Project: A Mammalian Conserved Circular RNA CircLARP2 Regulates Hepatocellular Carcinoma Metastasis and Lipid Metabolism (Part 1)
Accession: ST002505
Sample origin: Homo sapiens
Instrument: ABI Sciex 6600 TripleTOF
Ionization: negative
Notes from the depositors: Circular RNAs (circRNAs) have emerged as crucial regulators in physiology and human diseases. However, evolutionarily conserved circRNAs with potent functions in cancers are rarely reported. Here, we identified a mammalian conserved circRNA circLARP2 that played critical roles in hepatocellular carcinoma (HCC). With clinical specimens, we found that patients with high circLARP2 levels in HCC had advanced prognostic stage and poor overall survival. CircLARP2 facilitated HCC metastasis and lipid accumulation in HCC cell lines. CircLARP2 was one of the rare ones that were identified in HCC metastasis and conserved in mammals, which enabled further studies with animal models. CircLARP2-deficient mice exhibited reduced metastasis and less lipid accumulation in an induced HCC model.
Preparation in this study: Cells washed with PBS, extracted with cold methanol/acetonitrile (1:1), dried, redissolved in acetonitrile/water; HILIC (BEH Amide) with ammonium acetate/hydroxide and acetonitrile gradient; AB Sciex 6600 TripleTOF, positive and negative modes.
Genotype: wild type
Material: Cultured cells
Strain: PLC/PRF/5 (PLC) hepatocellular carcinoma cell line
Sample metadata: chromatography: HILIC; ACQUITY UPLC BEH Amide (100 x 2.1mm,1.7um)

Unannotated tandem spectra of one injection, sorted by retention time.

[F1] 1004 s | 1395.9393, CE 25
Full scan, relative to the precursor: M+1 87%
Ion m/z	110.105	217.821	217.845	334.814	751.922	822.614	980.860	997.504
INTENSITY	521	1000	526	543	583	723	642	758

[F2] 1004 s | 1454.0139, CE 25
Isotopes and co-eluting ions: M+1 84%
Ion m/z	78.958	96.969	152.995	253.218	279.234	281.250	282.253	415.227	417.243	433.237	435.254	697.485	699.500	1454.017
INTENSITY	267	35	420	26	479	1000	23	162	255	64	95	174	166	92

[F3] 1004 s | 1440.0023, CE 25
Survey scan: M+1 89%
Ion m/z	78.958	152.996	253.219	255.235	267.234	279.234	281.249	281.282	295.267	389.209	403.226	415.230	417.243	421.235	433.238	435.251	685.480	697.484	699.502	821.474	1439.984
INTENSITY	551	718	264	114	572	765	1000	66	64	62	206	264	215	52	91	72	218	238	50	58	152

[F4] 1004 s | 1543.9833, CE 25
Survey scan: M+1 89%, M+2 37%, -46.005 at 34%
Ion m/z	90.260	176.011	279.233	281.250	574.197	855.462	1474.554
INTENSITY	269	284	465	1000	310	340	309

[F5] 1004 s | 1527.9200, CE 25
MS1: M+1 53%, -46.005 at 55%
Ion m/z	114.571	281.249	293.897	299.783	344.063	905.597
INTENSITY	814	874	821	1000	900	987

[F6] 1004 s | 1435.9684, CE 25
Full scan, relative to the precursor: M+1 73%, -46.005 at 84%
Ion m/z	79.870	93.896	152.995	253.220	267.234	281.249	449.377	548.122	730.571
INTENSITY	505	473	565	1000	592	847	589	550	542

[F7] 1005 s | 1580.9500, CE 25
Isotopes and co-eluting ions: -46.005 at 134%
Ion m/z	156.733	160.438	287.707	357.896	716.267	786.343	1011.666	1053.688	1057.708	1249.699	1358.354
INTENSITY	703	666	736	637	736	697	690	730	703	1000	837

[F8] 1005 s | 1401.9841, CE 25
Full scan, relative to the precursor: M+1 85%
Ion m/z	78.958	96.969	134.985	152.995	227.202	253.218	255.234	279.235	281.250	283.264	389.211	391.227	407.222	409.237	417.243	435.253	645.452	671.469	673.485	699.502	727.499	729.514	807.466	809.482	1401.984
INTENSITY	427	58	23	756	46	776	817	42	1000	25	305	321	109	132	216	57	48	292	286	48	26	24	25	26	257

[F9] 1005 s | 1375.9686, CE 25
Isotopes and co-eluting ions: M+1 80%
Ion m/z	78.958	96.969	152.995	227.202	253.218	255.234	281.249	363.194	381.206	389.212	391.227	407.222	409.237	417.243	435.254	645.451	647.471	671.467	673.485	729.508	781.447	1375.972
INTENSITY	367	46	547	239	307	1000	511	98	33	78	396	32	150	97	26	233	26	22	245	22	30	199

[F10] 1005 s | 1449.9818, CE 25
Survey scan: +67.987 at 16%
Ion m/z	78.958	152.995	253.218	254.945	255.234	279.234	281.250	389.209	391.226	415.226	417.243	593.227	829.446	831.466	855.456	857.476	1449.980
INTENSITY	69	267	360	36	104	127	1000	77	23	23	158	25	138	40	42	144	430

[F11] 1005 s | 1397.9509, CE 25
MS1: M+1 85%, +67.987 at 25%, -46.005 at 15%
Ion m/z	78.958	128.126	129.984	152.995	227.202	253.219	255.234	279.234	281.249	389.211	391.228	406.263	499.423	803.428	831.464	1397.943
INTENSITY	298	133	129	638	285	779	1000	400	795	347	246	160	158	248	253	713

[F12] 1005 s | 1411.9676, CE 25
Ion m/z	78.958	152.996	192.999	888.633
INTENSITY	690	1000	638	681

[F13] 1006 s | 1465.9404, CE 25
Ion m/z	78.958	93.931	142.084	152.995	253.217	255.234	267.233	279.232	281.250	305.248	415.224	417.243	583.604	593.624	1397.923
INTENSITY	209	88	73	529	245	180	148	392	1000	138	136	229	98	88	123

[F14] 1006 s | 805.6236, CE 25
Ion m/z	117.157	192.030	231.003	255.233	281.251	282.254	301.955	745.563
INTENSITY	223	258	234	438	1000	728	307	607

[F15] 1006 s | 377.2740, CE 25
Ion m/z	81.110	82.488	91.790	150.924	154.220	161.223	183.546	301.901
INTENSITY	288	290	279	307	296	353	276	1000

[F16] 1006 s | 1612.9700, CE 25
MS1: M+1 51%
Ion m/z	76.941	89.668	146.679	272.670	301.898	335.191
INTENSITY	518	573	634	512	1000	508

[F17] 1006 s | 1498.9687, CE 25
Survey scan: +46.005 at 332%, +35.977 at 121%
Ion m/z	107.976	126.849	297.741	484.434	890.742
INTENSITY	1000	825	980	927	953

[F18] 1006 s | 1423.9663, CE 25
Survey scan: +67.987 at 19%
Ion m/z	78.958	120.855	152.995	240.163	253.189	253.218	254.947	255.234	279.233	281.249	282.252	389.213	391.224	417.243	633.948	788.626	803.425	829.448	831.464	857.478	1423.969
INTENSITY	104	34	397	36	55	660	43	784	149	1000	47	185	196	98	49	47	45	229	224	57	718

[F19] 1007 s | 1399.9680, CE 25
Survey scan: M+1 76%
Ion m/z	78.958	96.969	152.995	169.944	218.253	253.218	254.220	255.234	279.235	281.250	282.253	370.792	389.211	391.226	407.223	415.228	417.244	671.467	727.504	798.367	1305.590	1399.971
INTENSITY	360	41	570	34	36	1000	41	163	139	749	42	35	352	52	130	46	149	261	55	40	41	198

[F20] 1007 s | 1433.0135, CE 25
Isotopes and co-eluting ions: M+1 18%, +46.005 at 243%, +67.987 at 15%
Ion m/z	78.958	90.016	152.995	253.219	254.221	255.230	281.247	282.253	283.255	301.898
INTENSITY	796	253	940	381	389	336	1000	960	716	505

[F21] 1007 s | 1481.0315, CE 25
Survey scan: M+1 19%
Ion m/z	78.958	152.995	158.205	279.234	280.239	281.249	282.254	305.250	417.245	418.251	444.448	466.778	605.278	700.507	732.985	1182.885
INTENSITY	254	682	84	332	104	1000	295	111	219	96	81	81	81	105	95	83

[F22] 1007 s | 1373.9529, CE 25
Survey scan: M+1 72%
Ion m/z	78.958	152.995	227.202	253.217	255.233	281.250	389.212	487.564	645.450	702.211	1008.883	1373.941
INTENSITY	381	707	428	1000	346	710	534	267	281	250	239	424

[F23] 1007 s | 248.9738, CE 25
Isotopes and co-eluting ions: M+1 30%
Ion m/z	112.985	248.974
INTENSITY	105	1000

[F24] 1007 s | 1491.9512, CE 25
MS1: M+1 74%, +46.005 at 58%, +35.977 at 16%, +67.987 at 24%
Ion m/z	78.958	146.007	152.995	212.256	253.219	255.233	279.234	281.249	736.102	846.872	1248.119	1269.953	1423.950
INTENSITY	203	123	392	103	320	340	208	1000	122	153	120	153	282

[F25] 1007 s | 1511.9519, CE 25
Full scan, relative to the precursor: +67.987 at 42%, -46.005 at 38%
Ion m/z	162.074	301.950	344.947	436.994	454.255	919.445	1511.946
INTENSITY	228	865	604	1000	234	388	458

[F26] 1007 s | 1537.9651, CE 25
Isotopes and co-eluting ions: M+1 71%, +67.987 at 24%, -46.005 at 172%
Ion m/z	96.475	108.790	120.933	153.658	163.384	215.205	222.295	281.251	288.926	344.947	436.996	917.432	1013.808
INTENSITY	439	429	504	395	434	453	495	531	513	947	1000	722	580

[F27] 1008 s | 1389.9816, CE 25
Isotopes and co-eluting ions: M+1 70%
Ion m/z	78.958	113.952	139.147	147.971	152.995	227.200	241.217	253.218	255.233	269.250	281.249	391.227	470.910	730.116	1390.000
INTENSITY	628	198	201	208	989	255	270	339	844	508	1000	374	206	276	266

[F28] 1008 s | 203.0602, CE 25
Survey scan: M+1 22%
Ion m/z	100.860	114.938	115.920	118.966	158.997	160.892	161.013	203.060
INTENSITY	46	153	51	104	60	180	1000	322

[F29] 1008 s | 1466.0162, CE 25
Ion m/z	78.958	100.982	152.996	229.183	253.217	255.234	279.234	281.249	301.951	305.248	415.226	417.241	458.725
INTENSITY	333	106	595	112	362	133	409	1000	310	113	143	144	118

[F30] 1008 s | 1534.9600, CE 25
Ion m/z	76.663	100.212	217.859	281.250	807.055	902.548	1051.526	1449.969	1528.025
INTENSITY	339	343	339	1000	348	423	343	450	413

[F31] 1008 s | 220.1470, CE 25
Ion m/z	84.588	108.529	158.887	220.147
INTENSITY	72	77	98	1000

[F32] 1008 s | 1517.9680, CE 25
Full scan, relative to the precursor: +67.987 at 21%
Ion m/z	78.910	135.039	152.996	155.522	160.587	253.218	255.235	279.234	281.250	417.243	529.283	829.443	831.460	857.477	1449.972
INTENSITY	66	68	235	73	70	311	195	194	1000	183	78	162	99	105	534

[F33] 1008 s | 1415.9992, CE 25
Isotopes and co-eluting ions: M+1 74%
Ion m/z	78.958	90.861	96.969	135.825	152.996	241.218	253.218	255.234	267.234	269.249	281.214	281.250	282.252	389.209	391.229	403.227	405.244	407.223	417.243	423.254	435.256	577.073	671.463	673.480	685.486	687.500	687.851	1415.988
INTENSITY	476	30	45	29	767	66	554	223	208	445	52	1000	46	186	68	65	151	52	193	62	52	35	168	36	49	137	40	187

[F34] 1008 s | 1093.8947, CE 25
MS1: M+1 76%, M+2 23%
Ion m/z	78.959	168.043	214.889	281.251	751.619	1033.867
INTENSITY	176	306	254	618	600	1000

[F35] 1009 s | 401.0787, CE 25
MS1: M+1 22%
Ion m/z	76.879	86.048	199.890	301.899	313.098	331.111	357.091
INTENSITY	184	175	232	499	520	1000	765

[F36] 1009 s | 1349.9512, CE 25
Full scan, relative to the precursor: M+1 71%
Ion m/z	78.958	152.996	162.203	186.064	255.234	281.251	391.227	907.858
INTENSITY	267	469	221	225	1000	355	607	286

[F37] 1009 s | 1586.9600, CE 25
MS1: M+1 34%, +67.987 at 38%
Ion m/z	75.935	144.262	149.474	160.214	174.005	178.060	241.424	279.238	281.249	301.897	579.279	1450.995
INTENSITY	298	414	347	339	396	349	327	358	1000	466	347	432

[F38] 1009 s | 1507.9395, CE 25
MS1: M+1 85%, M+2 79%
Ion m/z	107.468	281.250	301.947
INTENSITY	298	635	1000

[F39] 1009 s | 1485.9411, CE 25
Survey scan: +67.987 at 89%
Ion m/z	99.071	344.948	550.017	846.598	1297.734
INTENSITY	580	1000	673	619	691

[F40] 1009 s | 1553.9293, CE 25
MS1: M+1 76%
Ion m/z	76.974	95.773	124.696	126.748	127.471	217.832	281.250	415.402	499.280	718.954
INTENSITY	610	651	667	604	619	689	1000	711	695	826
